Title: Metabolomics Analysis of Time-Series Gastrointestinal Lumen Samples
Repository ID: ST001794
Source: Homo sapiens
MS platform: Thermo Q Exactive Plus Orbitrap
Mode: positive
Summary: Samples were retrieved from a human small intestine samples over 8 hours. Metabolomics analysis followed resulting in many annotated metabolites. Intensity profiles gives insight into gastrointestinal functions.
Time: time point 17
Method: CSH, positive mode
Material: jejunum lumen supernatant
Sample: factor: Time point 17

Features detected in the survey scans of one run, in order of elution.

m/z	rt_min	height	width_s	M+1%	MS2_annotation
189.6450	5.12	4.5e6	4	11
189.8902	5.12	3.3e6	4	-
1475.1582	5.12	3.3e6	4	86
1538.1191	5.12	2.6e6	5	104
184.0740	5.12	2.1e6	4	-	C5H15NO4P+
189.8958	5.12	2.0e6	4	-
758.1931	5.12	1.6e6	2	46
304.1800	5.12	1.5e6	3	-
1538.6209	5.12	8.2e5	4	-
717.5932	5.14	1.2e8	5	46	SM 35:1;O2, C40H81N2O6P [M+H]+
1138.8487	5.14	1.4e6	4	93
179.3949	5.15	1.2e6	4	-
1497.1392	5.15	8.3e5	5	130
536.1674	5.16	4.7e6	4	47
214.0810	5.16	1.3e6	41	-
739.5751	5.17	6.7e6	5	50	C40H81N2O6P [M+Na]+
760.0641	5.17	1.7e6	3	40
784.5882	5.19	5.4e7	5	48
720.5567	5.21	2.4e6	5	43	PC 31:0, C39H78NO8P [M+H]+
806.5705	5.29	7.2e6	5	53
746.5727	5.29	5.7e6	5	48
874.5587	5.29	1.7e6	5	54
787.5978	5.29	1.3e6	4	14
768.5546	5.29	8.4e5	4	50
149.0239	5.32	1.4e6	6	-	C8H5O3+
796.5885	5.35	1.0e6	10	55	C45H83NO8P+
810.6045	5.36	2.9e6	6	46	PC 38:4, C46H84NO8P [M+H]+
226.9523	5.45	1.2e6	13	-
772.5886	5.46	4.6e6	10	45	C43H82NO8P [M+H]+
413.2678	5.47	4.8e6	19	25
214.1026	5.51	1.1e6	16	-
540.5374	5.51	1.1e6	7	35	C34H70NO3+
436.3438	5.52	7.0e6	23	32
149.0239	5.52	1.6e6	12	-	C8H5O3+
492.4067	5.53	2.6e6	17	37	C30H54NO4+
834.6045	5.53	2.0e6	6	56	C48H84NO8P [M+H]+
756.5549	5.53	1.3e6	5	47
479.3945	5.53	1.1e6	17	18
795.5155	5.53	1.1e6	5	45
798.6047	5.53	9.2e5	9	-
579.5369	5.56	4.4e7	4	41	C37H71O4+
768.5778	5.56	3.9e7	4	45	PG 34:0, C40H79O10P [M+NH4]+
734.5725	5.56	3.9e7	4	43
751.5518	5.56	1.0e7	4	48
773.5332	5.56	4.2e6	4	50
478.3910	5.56	3.4e6	24	-	C29H52NO4+
492.4425	5.56	3.4e6	3	31	C31H58NO3+
796.6100	5.56	2.5e6	3	42
1502.0945	5.56	1.4e6	3	99
759.5765	5.56	1.0e6	5	-
838.6576	5.56	8.7e5	4	38
1511.1319	5.58	1.9e6	4	108
1194.8230	5.59	2.8e6	3	69
214.1004	5.59	1.0e6	26	-
760.5883	5.59	4.2e8	5	47	C42H82NO8P [M+H]+
190.3997	5.59	1.3e6	5	-
1520.1688	5.60	5.5e6	4	90
141.0009	5.60	5.2e6	34	-
190.1434	5.60	4.5e6	5	-
190.3942	5.60	2.0e6	5	-
1162.3618	5.61	1.9e6	4	134
762.5940	5.62	5.3e7	5	20
783.0716	5.62	3.8e6	5	22
771.5792	5.62	3.3e6	5	79
190.1490	5.62	2.9e6	5	-
184.0741	5.62	1.5e6	6	-	C5H15NO4P+
782.5698	5.62	2.5e7	5	49
1542.1501	5.63	2.4e6	4	104
850.5581	5.65	3.0e6	6	53
810.6042	5.67	1.5e7	5	53	PC 38:4, C46H84NO8P [M+H]+
832.5866	5.68	1.9e6	4	53	C46H84NO8P [M+Na]+
214.0858	5.68	1.8e6	4	-
560.5037	5.72	1.0e6	4	39
538.5215	5.72	9.3e5	4	40	Cer 34:1;O2, C34H67NO3 [M+H]+
786.6043	5.76	8.6e7	4	49	C44H85NO8P+
808.5861	5.76	1.3e7	4	45
876.5742	5.76	2.9e6	5	50
809.0877	5.76	1.5e6	3	18
748.5885	5.76	1.5e6	5	48	C41H82NO8P [M+H]+
196.6474	5.76	8.8e5	4	-
610.1868	5.81	2.2e6	4	51
149.0239	5.83	1.5e6	7	-	C8H5O3+
587.3403	5.87	1.5e6	4	44
762.5613	5.87	8.8e5	4	50
774.6042	5.93	2.2e6	10	49
141.0010	5.95	5.2e6	15	6
812.6200	5.95	3.8e6	5	55	C46H87NO8P+
537.3970	5.95	9.4e5	5	39
149.0239	5.96	1.3e6	5	-	C8H5O3+
721.5632	5.96	1.2e6	4	48
413.2678	5.99	4.9e6	20	26
130.1596	6.01	7.1e6	25	-	C8H20N+
226.9523	6.01	1.4e6	15	-
701.4129	6.02	1.1e6	3	49
141.0009	6.02	5.4e6	5	7
685.4382	6.03	1.2e7	8	45
750.5614	6.04	1.0e8	5	51
764.5770	6.04	9.9e7	5	55
708.5143	6.04	6.6e7	5	50
681.4861	6.04	4.2e7	4	-
736.5455	6.04	9.8e6	5	48
1370.9631	6.04	6.0e6	4	88
778.5930	6.04	5.4e6	5	57
707.4941	6.04	4.1e6	6	-
1347.8872	6.04	3.8e6	5	104
721.5098	6.04	2.0e6	4	-
683.4931	6.04	1.8e6	4	18
327.0793	6.04	1.4e6	4	32
1236.9685	6.04	1.4e6	6	92
694.4983	6.04	1.3e6	6	50
1413.0102	6.04	1.3e6	4	113
187.6369	6.04	1.1e6	5	-
607.3934	6.04	1.0e6	4	-
191.1407	6.04	1.0e6	5	-
170.1175	6.04	9.5e5	4	-
554.5444	6.04	9.2e5	4	-
166.1118	6.04	8.5e5	4	-
753.4250	6.04	8.3e5	5	40
1342.9323	6.05	1.1e7	4	94
1325.9042	6.05	9.0e5	4	77
663.4565	6.06	1.7e8	4	47
680.4828	6.06	9.1e7	4	-	C42H67NO4P+
682.4893	6.06	1.1e7	4	-
552.5371	6.06	1.0e7	5	36	Cer 35:1;O2, C35H69NO3 [M+H]+
534.5265	6.06	3.7e6	5	35	Cer 35:1;O2, C35H69NO3 [M+H-H2O]+
165.8610	6.06	1.8e6	4	-
165.8655	6.06	1.1e6	4	-
722.5306	6.06	9.6e5	6	-
574.5193	6.10	2.3e6	8	43
214.1015	6.10	1.1e6	29	-
701.4126	6.11	1.2e6	4	45
141.0010	6.12	5.4e6	25	-
149.0239	6.13	1.4e6	9	-	C8H5O3+
762.6040	6.21	1.8e6	6	51	C42H84NO8P [M+H]+
149.0239	6.23	1.4e6	7	-	C8H5O3+
810.6019	6.28	9.1e5	5	49	C44H86NNaO8P+
788.6199	6.29	8.8e6	5	49	C44H87NO8P+
149.0239	6.29	1.4e6	3	-	C8H5O3+
149.0239	6.36	1.5e6	3	-	C8H5O3+
720.5567	6.37	7.5e6	5	44	PE 34:0, C39H78NO8P [M+H]+
436.3437	6.37	5.8e6	341	28	C26H46NO4+
684.2059	6.38	1.7e6	4	65
149.0239	6.38	1.6e6	11	-	C8H5O3+
742.5388	6.38	1.3e6	5	46
764.5209	6.38	9.4e5	5	46
149.0240	6.59	1.4e6	4	-	C8H5O3+
429.2418	6.61	8.9e5	28	27
214.1021	6.66	1.1e6	49	-
565.5691	6.66	9.1e5	4	36
149.0239	6.67	1.5e6	2	-	C8H5O3+
149.0239	6.76	1.4e6	4	-	C8H5O3+
149.0239	6.82	1.5e6	2	-	C8H5O3+
569.4355	6.87	3.8e6	6	38
149.0239	6.87	1.7e6	5	-	C8H5O3+
787.6722	6.87	1.1e6	6	50
577.5409	6.88	5.0e6	5	-
553.4613	6.89	5.9e6	6	40
548.5060	6.90	4.5e7	5	39	C35H66NO3+
475.4165	6.90	3.5e6	5	34
632.6003	6.90	1.9e6	5	47
419.3535	6.90	1.3e6	5	29
531.4792	6.90	9.4e5	5	40
576.5376	6.91	1.3e7	5	-
618.5847	6.91	1.8e6	5	-
578.5441	6.91	1.2e6	5	15
149.0239	6.99	1.5e6	6	-	C8H5O3+
622.5454	7.00	2.1e6	5	42
758.2248	7.02	9.6e5	5	75
149.0239	7.09	1.6e6	6	-	C8H5O3+
158.0277	7.17	1.7e7	335	-
149.0239	7.19	1.8e6	7	-	C8H5O3+
131.1629	7.20	8.5e5	29	-
141.0010	7.21	5.4e6	52	-
149.0239	7.32	1.7e6	4	-	C8H5O3+
158.0276	7.47	1.7e7	43	-
141.0009	7.47	5.6e6	22	7
149.0239	7.52	1.8e6	11	-	C8H5O3+
131.1629	7.53	8.3e5	7	-
214.0858	7.59	2.3e6	3	-
619.5299	7.63	8.2e5	5	41
647.4616	7.75	1.3e6	6	51
141.0009	7.76	5.4e6	10	7
644.5979	7.78	1.4e6	5	44
149.0239	7.79	1.7e6	10	-	C8H5O3+
131.1633	7.85	8.2e5	2	-
619.5085	7.85	1.9e6	6	40
369.3529	7.85	1.1e6	6	27	C27H45+
149.0239	7.88	1.7e6	5	-	C8H5O3+
131.1633	7.89	8.6e5	3	-
158.0276	7.99	1.7e7	5	-
149.0239	8.00	1.6e6	2	-	C8H5O3+
149.0239	8.14	1.7e6	2	-	C8H5O3+
214.1026	8.14	1.1e6	89	11
158.0276	8.17	1.6e7	19	-
149.0239	8.19	1.8e6	6	-	C8H5O3+
149.0239	8.26	1.8e6	5	-	C8H5O3+
131.1629	8.33	9.3e5	16	-
149.0239	8.38	1.7e6	5	-	C8H5O3+
131.1634	8.44	8.1e5	2	-
149.0239	8.59	1.8e6	6	-	C8H5O3+
